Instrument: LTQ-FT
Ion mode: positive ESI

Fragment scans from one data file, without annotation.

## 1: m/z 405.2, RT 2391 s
    mz[121.0]=65
    mz[126.9]=18
    mz[138.9]=164
    mz[145.0]=14
    mz[157.0]=999
    mz[181.1]=73
    mz[189.0]=10
    mz[193.1]=21
    mz[199.0]=18
    mz[223.1]=39
    mz[230.9]=30
    mz[241.1]=11
    mz[247.1]=23
    mz[265.2]=30
    mz[333.0]=11
    mz[351.3]=35
    mz[369.1]=69
    mz[386.5]=25
    mz[387.2]=208

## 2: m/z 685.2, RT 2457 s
    mz[361.2]=559
    mz[362.3]=202
    mz[523.1]=999
    mz[524.2]=409

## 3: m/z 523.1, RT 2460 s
    mz[361.2]=999

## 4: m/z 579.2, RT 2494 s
    mz[271.1]=40
    mz[283.2]=13
    mz[295.1]=16
    mz[313.1]=62
    mz[314.3]=14
    mz[337.2]=16
    mz[367.1]=17
    mz[397.2]=31
    mz[415.2]=150
    mz[416.2]=43
    mz[433.2]=999
    mz[434.2]=269

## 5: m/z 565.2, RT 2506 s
    mz[283.1]=12
    mz[313.1]=93
    mz[337.1]=47
    mz[367.1]=80
    mz[379.2]=17
    mz[397.2]=50
    mz[415.1]=238
    mz[433.1]=999
    mz[445.1]=15

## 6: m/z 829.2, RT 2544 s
    mz[328.2]=33
    mz[331.1]=73
    mz[346.2]=43
    mz[361.2]=999
    mz[362.2]=14
    mz[523.1]=609
    mz[667.1]=72

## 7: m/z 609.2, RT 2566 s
    mz[301.1]=18
    mz[343.1]=66
    mz[344.1]=12
    mz[367.2]=24
    mz[397.1]=37
    mz[409.2]=13
    mz[427.2]=32
    mz[445.2]=212
    mz[446.2]=57
    mz[463.2]=999
    mz[464.1]=202
    mz[591.2]=12

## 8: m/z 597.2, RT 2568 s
    mz[287.1]=216
    mz[288.1]=169
    mz[289.1]=234
    mz[301.1]=20
    mz[313.1]=29
    mz[331.2]=60
    mz[355.1]=93
    mz[397.0]=23
    mz[399.1]=80
    mz[415.2]=55
    mz[417.2]=65
    mz[433.2]=240
    mz[434.2]=22
    mz[435.2]=174
    mz[449.1]=344
    mz[450.1]=999
    mz[451.2]=628
    mz[462.9]=36
    mz[464.1]=88
    mz[475.1]=51
    mz[477.1]=18
    mz[483.2]=20
    mz[513.3]=20
    mz[525.2]=25
    mz[543.1]=82
    mz[561.1]=78
    mz[578.2]=51
    mz[579.2]=45

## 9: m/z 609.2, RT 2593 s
    mz[301.1]=27
    mz[343.1]=73
    mz[344.3]=15
    mz[361.3]=15
    mz[367.2]=25
    mz[397.1]=36
    mz[409.2]=15
    mz[427.3]=31
    mz[445.2]=205
    mz[446.2]=50
    mz[463.2]=999
    mz[464.1]=225
    mz[489.1]=10
    mz[591.2]=19

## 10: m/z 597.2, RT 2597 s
    mz[287.1]=871
    mz[288.1]=999
    mz[289.2]=138
    mz[343.3]=31
    mz[344.2]=39
    mz[398.3]=14
    mz[428.1]=31
    mz[445.3]=31
    mz[446.3]=92
    mz[447.2]=20
    mz[449.1]=69
    mz[450.1]=230
    mz[451.2]=51
    mz[463.3]=108
    mz[464.2]=293
    mz[465.3]=69
    mz[476.2]=14
    mz[578.2]=32

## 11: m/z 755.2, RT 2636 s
    mz[258.2]=75
    mz[286.0]=116
    mz[298.1]=11
    mz[301.2]=964
    mz[343.3]=17
    mz[411.3]=25
    mz[445.1]=14
    mz[463.1]=80
    mz[609.2]=999
    mz[725.8]=14
    mz[755.3]=51

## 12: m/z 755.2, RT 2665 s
    mz[258.1]=38
    mz[286.1]=88
    mz[301.1]=999
    mz[411.1]=15
    mz[429.2]=11
    mz[447.1]=17
    mz[463.1]=82
    mz[609.1]=791
    mz[755.2]=39

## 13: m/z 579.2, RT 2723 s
    mz[271.1]=287
    mz[433.1]=999

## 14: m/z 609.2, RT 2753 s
    mz[286.1]=35
    mz[301.1]=665
    mz[463.1]=999

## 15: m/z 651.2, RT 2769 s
    mz[284.1]=29
    mz[312.1]=91
    mz[330.1]=67
    mz[345.2]=999

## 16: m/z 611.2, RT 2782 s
    mz[195.0]=93
    mz[281.1]=74
    mz[301.3]=190
    mz[302.1]=143
    mz[303.2]=980
    mz[315.2]=78
    mz[327.2]=149
    mz[345.2]=400
    mz[369.2]=361
    mz[399.2]=57
    mz[411.2]=165
    mz[413.2]=345
    mz[429.2]=201
    mz[431.2]=411
    mz[447.1]=999
    mz[448.6]=98
    mz[449.2]=951
    mz[455.2]=78
    mz[459.0]=67
    mz[463.0]=187
    mz[464.1]=645
    mz[465.1]=873
    mz[489.2]=208
    mz[491.1]=84
    mz[539.2]=59
    mz[557.2]=300
    mz[575.1]=246
    mz[593.2]=213

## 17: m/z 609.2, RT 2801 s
    mz[286.1]=51
    mz[301.1]=999
    mz[463.1]=171

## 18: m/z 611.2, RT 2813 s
    mz[195.0]=90
    mz[245.1]=38
    mz[301.1]=288
    mz[302.2]=290
    mz[303.1]=789
    mz[315.2]=46
    mz[327.3]=69
    mz[345.1]=280
    mz[369.2]=185
    mz[411.2]=75
    mz[413.2]=181
    mz[425.0]=41
    mz[429.2]=166
    mz[431.0]=260
    mz[447.2]=999
    mz[448.5]=53
    mz[449.2]=580
    mz[463.2]=64
    mz[464.5]=245
    mz[465.1]=711
    mz[473.0]=77
    mz[489.2]=269
    mz[491.1]=99
    mz[513.2]=36
    mz[539.2]=84
    mz[557.1]=277
    mz[575.3]=333
    mz[593.1]=218

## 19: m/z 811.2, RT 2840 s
    mz[328.1]=23
    mz[331.1]=88
    mz[332.1]=14
    mz[346.2]=34
    mz[361.2]=999
    mz[362.2]=162
    mz[451.3]=29
    mz[469.1]=52
    mz[605.2]=69
    mz[606.1]=27
    mz[631.2]=15
    mz[649.2]=144
    mz[650.3]=32
    mz[667.3]=56
    mz[668.2]=12
    mz[709.2]=20
    mz[739.3]=15
    mz[757.2]=35
    mz[775.2]=514
    mz[776.3]=130
    mz[793.2]=243
    mz[794.3]=51

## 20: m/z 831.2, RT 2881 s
    mz[291.2]=10
    mz[328.2]=15
    mz[331.1]=41
    mz[346.1]=20
    mz[361.2]=720
    mz[362.1]=62
    mz[669.2]=999
    mz[670.3]=69

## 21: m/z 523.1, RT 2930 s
    mz[361.1]=999

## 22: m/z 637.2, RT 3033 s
    mz[298.1]=20
    mz[301.1]=30
    mz[316.2]=42
    mz[331.1]=999

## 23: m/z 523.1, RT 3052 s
    mz[361.2]=999

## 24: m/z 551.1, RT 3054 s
    mz[177.1]=14
    mz[195.0]=98
    mz[260.9]=10
    mz[287.1]=25
    mz[301.1]=685
    mz[302.1]=999
    mz[303.1]=445
    mz[327.2]=105
    mz[345.1]=254
    mz[365.2]=34
    mz[369.2]=154
    mz[381.4]=21
    mz[383.1]=101
    mz[388.7]=14
    mz[389.3]=110
    mz[393.2]=22
    mz[411.2]=140
    mz[462.8]=15
    mz[464.2]=48
    mz[465.1]=34
    mz[470.9]=21
    mz[486.3]=10
    mz[497.3]=24
    mz[515.0]=403
    mz[515.7]=16
    mz[533.1]=881

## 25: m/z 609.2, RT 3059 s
    mz[286.0]=79
    mz[287.2]=56
    mz[301.1]=842
    mz[302.1]=999
    mz[303.2]=100
    mz[345.2]=13
    mz[361.2]=48
    mz[410.3]=18
    mz[463.2]=13
    mz[523.3]=27
    mz[546.2]=50
    mz[565.4]=10
    mz[572.2]=36
    mz[573.2]=14
    mz[590.0]=60
    mz[591.0]=42

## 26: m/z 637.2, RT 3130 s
    mz[316.1]=74
    mz[331.1]=999

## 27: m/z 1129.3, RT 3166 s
    mz[331.2]=14
    mz[361.1]=107
    mz[775.3]=28
    mz[811.2]=18
    mz[1129.1]=999

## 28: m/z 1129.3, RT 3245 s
    mz[331.2]=11
    mz[361.1]=66
    mz[649.2]=7
    mz[775.3]=19
    mz[779.5]=6
    mz[793.3]=15
    mz[811.4]=7
    mz[1129.2]=999

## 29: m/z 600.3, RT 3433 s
    mz[350.3]=36
    mz[368.4]=40
    mz[384.2]=10
    mz[453.3]=999
    mz[582.4]=20

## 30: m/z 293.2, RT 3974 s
    mz[151.0]=15
    mz[239.3]=12
    mz[257.2]=75
    mz[275.2]=999

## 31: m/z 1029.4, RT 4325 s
    mz[407.4]=250
    mz[544.7]=200
    mz[576.5]=200
    mz[721.6]=200
    mz[739.3]=50
    mz[847.6]=300
    mz[868.4]=999

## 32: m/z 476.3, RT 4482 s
    mz[335.3]=999
    mz[458.3]=39

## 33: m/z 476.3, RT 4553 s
    mz[243.3]=27
    mz[261.2]=77
    mz[304.4]=31
    mz[317.3]=18
    mz[335.3]=830
    mz[415.2]=115
    mz[433.4]=14
    mz[458.3]=999

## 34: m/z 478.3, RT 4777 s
    mz[337.3]=999
    mz[460.3]=34

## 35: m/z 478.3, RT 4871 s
    mz[154.9]=19
    mz[245.2]=22
    mz[263.2]=84
    mz[306.4]=24
    mz[337.3]=949
    mz[417.2]=54
    mz[460.2]=999

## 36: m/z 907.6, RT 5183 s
    mz[454.2]=9
    mz[907.2]=999

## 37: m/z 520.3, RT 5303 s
    mz[184.0]=999
    mz[502.4]=505

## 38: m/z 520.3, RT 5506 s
    mz[184.0]=418
    mz[502.5]=999

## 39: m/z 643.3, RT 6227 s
    mz[567.4]=50
    mz[568.5]=24
    mz[583.4]=59
    mz[584.5]=31
    mz[599.5]=999
    mz[600.4]=418
    mz[611.3]=142
    mz[612.4]=40
